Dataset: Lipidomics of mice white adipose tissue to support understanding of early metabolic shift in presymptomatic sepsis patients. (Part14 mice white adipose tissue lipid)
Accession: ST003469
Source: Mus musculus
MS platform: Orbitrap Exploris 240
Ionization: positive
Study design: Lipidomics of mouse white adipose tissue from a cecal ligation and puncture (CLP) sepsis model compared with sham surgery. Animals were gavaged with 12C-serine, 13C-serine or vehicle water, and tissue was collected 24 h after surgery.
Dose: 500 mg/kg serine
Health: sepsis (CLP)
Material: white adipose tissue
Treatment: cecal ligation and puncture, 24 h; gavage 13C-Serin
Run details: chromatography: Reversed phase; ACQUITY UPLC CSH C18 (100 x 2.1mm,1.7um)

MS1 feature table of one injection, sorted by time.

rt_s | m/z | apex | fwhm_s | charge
35 | 244.227 | 3.6e6 | 5 | -
35 | 278.185 | 3.5e6 | 3 | 2
35 | 434.780 | 2.4e6 | 3 | -
35 | 469.327 | 2.3e6 | 3 | -
35 | 258.206 | 2.3e6 | 3 | -
35 | 372.220 | 1.6e6 | 5 | 2
35 | 504.348 | 1.2e6 | 3 | 2
35 | 1051.715 | 9.6e5 | 3 | -
36 | 330.227 | 3.5e6 | 3 | -
36 | 257.180 | 3.0e6 | 3 | -
36 | 213.139 | 2.6e6 | 3 | -
36 | 294.861 | 2.2e6 | 4 | -
36 | 279.116 | 1.6e6 | 2 | -
36 | 643.416 | 1.3e6 | 5 | -
36 | 514.310 | 1.2e6 | 3 | -
36 | 497.359 | 9.0e5 | 3 | -
36 | 344.243 | 8.8e5 | 6 | -
36 | 375.767 | 8.7e5 | 3 | -
36 | 404.264 | 8.6e5 | 5 | -
36 | 598.884 | 7.9e5 | 4 | -
37 | 416.228 | 4.3e6 | 3 | 1
37 | 743.432 | 2.9e6 | 4 | 1
37 | 576.370 | 2.4e6 | 2 | 2
37 | 655.899 | 2.1e6 | 2 | -
37 | 347.204 | 1.9e6 | 3 | -
37 | 757.448 | 1.5e6 | 3 | -
37 | 655.398 | 1.5e6 | 2 | -
37 | 374.217 | 1.3e6 | 3 | -
37 | 613.406 | 1.1e6 | 3 | -
37 | 605.390 | 1.1e6 | 3 | -
37 | 313.089 | 1.1e6 | 2 | -
37 | 398.770 | 3.3e6 | 2 | 2
37 | 471.307 | 2.9e6 | 4 | 1
37 | 699.405 | 2.4e6 | 5 | -
37 | 796.532 | 2.2e6 | 3 | -
37 | 329.064 | 1.7e6 | 3 | -
37 | 298.201 | 1.6e6 | 5 | -
37 | 236.024 | 1.0e6 | 3 | -
37 | 388.242 | 9.5e5 | 6 | -
37 | 263.149 | 8.8e5 | 4 | -
37 | 493.650 | 8.4e5 | 5 | 3
38 | 389.254 | 4.4e6 | 3 | 3
38 | 445.636 | 3.5e6 | 6 | 3
38 | 316.237 | 1.7e6 | 7 | -
38 | 1166.750 | 1.5e6 | 3 | -
38 | 491.795 | 1.3e6 | 6 | -
38 | 327.066 | 1.2e6 | 3 | -
38 | 429.738 | 1.1e6 | 3 | -
38 | 462.242 | 1.0e6 | 5 | -
38 | 431.295 | 8.6e5 | 5 | -
38 | 334.730 | 8.2e5 | 5 | -
38 | 531.995 | 7.9e5 | 4 | -
39 | 391.011 | 2.4e6 | 3 | 1
39 | 334.158 | 2.0e6 | 5 | -
39 | 641.437 | 1.8e6 | 5 | -
39 | 309.227 | 1.5e6 | 5 | -
39 | 224.084 | 1.3e6 | 4 | -
39 | 300.181 | 1.1e6 | 5 | -
39 | 251.185 | 9.7e5 | 5 | -
39 | 796.988 | 8.2e5 | 4 | -
39 | 571.327 | 7.2e5 | 3 | -
39 | 367.269 | 2.7e6 | 5 | 1
39 | 219.174 | 2.2e6 | 5 | -
39 | 292.263 | 2.0e6 | 5 | 1
39 | 288.181 | 1.6e6 | 5 | -
39 | 211.054 | 1.3e6 | 4 | -
39 | 540.860 | 1.1e6 | 3 | -
39 | 233.074 | 1.1e6 | 4 | -
39 | 316.148 | 9.9e5 | 4 | -
39 | 581.379 | 9.1e5 | 3 | -
39 | 219.101 | 8.5e5 | 5 | -
40 | 357.215 | 6.2e6 | 6 | 2
40 | 724.966 | 4.5e6 | 4 | 2
40 | 442.337 | 2.2e6 | 6 | 1
40 | 384.296 | 2.1e6 | 5 | -
40 | 698.390 | 1.7e6 | 5 | -
40 | 267.149 | 8.5e5 | 5 | -
40 | 429.191 | 8.5e5 | 5 | -
40 | 500.379 | 7.0e5 | 5 | -
41 | 483.647 | 3.3e6 | 4 | 3
41 | 667.950 | 3.0e6 | 7 | 2
41 | 377.192 | 1.1e6 | 4 | -
41 | 219.712 | 8.8e5 | 4 | -
41 | 235.090 | 7.1e5 | 5 | -
41 | 399.070 | 2.2e6 | 4 | -
41 | 332.207 | 1.3e6 | 3 | -
41 | 712.411 | 1.1e6 | 4 | -
41 | 431.042 | 1.0e6 | 3 | -
41 | 445.058 | 1.0e6 | 4 | -
41 | 401.067 | 9.3e5 | 3 | -
42 | 498.804 | 6.5e6 | 4 | 2
42 | 996.601 | 3.3e6 | 10 | 1
42 | 439.101 | 2.4e6 | 4 | -
42 | 372.238 | 1.5e6 | 5 | -
42 | 228.196 | 1.4e6 | 5 | -
42 | 446.305 | 1.2e6 | 7 | -
42 | 441.099 | 1.0e6 | 3 | -
42 | 314.196 | 8.6e5 | 6 | -
43 | 267.001 | 6.2e6 | 6 | -
43 | 304.176 | 4.1e6 | 6 | 1
43 | 268.999 | 2.6e6 | 5 | -
43 | 287.149 | 2.4e6 | 4 | -
43 | 348.201 | 2.3e6 | 5 | -
43 | 308.028 | 1.8e6 | 6 | -
43 | 309.131 | 1.2e6 | 4 | -
43 | 627.385 | 2.8e6 | 6 | 1
43 | 330.191 | 9.7e5 | 3 | -
43 | 310.026 | 9.5e5 | 3 | -
44 | 376.259 | 4.9e6 | 3 | -
44 | 587.311 | 3.5e6 | 3 | -
44 | 297.106 | 3.3e6 | 3 | -
44 | 475.066 | 1.3e6 | 4 | -
44 | 227.452 | 1.1e6 | 6 | -
44 | 547.279 | 4.2e6 | 4 | -
44 | 713.325 | 3.4e6 | 3 | -
44 | 652.304 | 3.1e6 | 4 | 1
44 | 297.133 | 2.6e6 | 5 | -
44 | 526.292 | 2.3e6 | 3 | -
44 | 441.208 | 2.1e6 | 5 | -
44 | 483.248 | 1.7e6 | 4 | -
44 | 485.089 | 1.6e6 | 3 | -
44 | 809.539 | 1.1e6 | 10 | -
45 | 851.397 | 6.3e6 | 3 | 1
45 | 203.086 | 6.3e6 | 4 | -
45 | 516.332 | 5.6e6 | 3 | 1
45 | 281.111 | 5.2e6 | 4 | -
45 | 446.254 | 5.2e6 | 5 | -
45 | 341.089 | 2.9e6 | 3 | -
45 | 473.265 | 2.8e6 | 5 | -
45 | 279.123 | 2.4e6 | 3 | -
45 | 540.029 | 1.8e6 | 9 | -
46 | 277.107 | 2.4e6 | 4 | -
46 | 223.064 | 2.3e6 | 5 | -
46 | 736.355 | 2.1e6 | 5 | -
46 | 585.338 | 2.0e6 | 6 | -
46 | 516.112 | 4.0e6 | 3 | -
46 | 472.290 | 3.6e6 | 4 | 1
46 | 516.295 | 2.3e6 | 3 | -
46 | 518.111 | 2.2e6 | 2 | -
46 | 277.083 | 1.5e6 | 3 | -
47 | 367.105 | 3.3e6 | 3 | -
47 | 499.305 | 2.5e6 | 5 | -
47 | 312.040 | 2.1e6 | 3 | -
47 | 540.362 | 2.0e6 | 6 | -
47 | 602.332 | 1.7e6 | 4 | -
47 | 483.647 | 1.6e6 | 5 | -
47 | 546.270 | 1.6e6 | 3 | -
47 | 314.039 | 9.6e5 | 3 | -
47 | 540.698 | 7.5e5 | 5 | -
48 | 530.311 | 2.3e6 | 3 | 1
48 | 295.101 | 2.1e6 | 4 | -
48 | 458.290 | 1.7e6 | 4 | -
48 | 221.111 | 1.4e6 | 3 | -
48 | 357.023 | 1.3e6 | 3 | -
48 | 377.166 | 7.6e5 | 3 | -
48 | 471.185 | 1.2e6 | 3 | -
49 | 429.227 | 1.4e6 | 3 | -
50 | 317.130 | 1.8e6 | 3 | -
50 | 335.132 | 1.1e6 | 5 | 1
50 | 755.469 | 9.3e5 | 6 | 1
51 | 472.307 | 2.3e6 | 3 | 1
51 | 399.217 | 1.3e6 | 3 | 1
52 | 307.032 | 1.7e6 | 3 | 1
52 | 836.594 | 1.1e6 | 4 | 1
52 | 867.057 | 1.0e6 | 11 | -
52 | 449.327 | 7.7e5 | 5 | 2
52 | 288.290 | 3.4e6 | 6 | 1
52 | 397.201 | 2.6e6 | 3 | 1
52 | 452.322 | 1.6e6 | 3 | 1
52 | 551.136 | 1.5e6 | 3 | 1
52 | 533.286 | 1.3e6 | 4 | 1
52 | 460.197 | 1.2e6 | 4 | 1
52 | 283.126 | 1.1e6 | 5 | 1
52 | 477.223 | 9.2e5 | 4 | -
52 | 427.314 | 8.2e5 | 4 | 2
52 | 263.128 | 8.1e5 | 4 | -
52 | 442.258 | 7.9e5 | 3 | -
53 | 567.364 | 4.3e6 | 4 | 1
53 | 748.542 | 3.2e6 | 5 | 1
53 | 414.228 | 2.2e6 | 3 | -
53 | 792.568 | 1.9e6 | 5 | 1
53 | 578.040 | 1.7e6 | 9 | 3
53 | 339.153 | 1.6e6 | 7 | 1
53 | 492.309 | 1.4e6 | 5 | 1
53 | 371.198 | 1.0e6 | 3 | -
54 | 704.516 | 4.2e6 | 5 | 1
54 | 223.064 | 3.5e6 | 4 | -
54 | 640.393 | 3.1e6 | 7 | 2
54 | 478.236 | 2.6e6 | 3 | 1
54 | 450.204 | 2.6e6 | 3 | 1
54 | 297.083 | 1.4e6 | 3 | 1
54 | 866.556 | 1.1e6 | 11 | 1
54 | 516.332 | 1.0e6 | 3 | -
54 | 428.280 | 1.0e6 | 3 | -
54 | 492.251 | 8.3e5 | 3 | 1
54 | 427.265 | 7.5e5 | 6 | 3
54 | 265.079 | 1.4e6 | 4 | 1
55 | 660.489 | 4.8e6 | 5 | 1
56 | 616.463 | 5.7e6 | 5 | 1
56 | 478.348 | 8.8e5 | 5 | 2
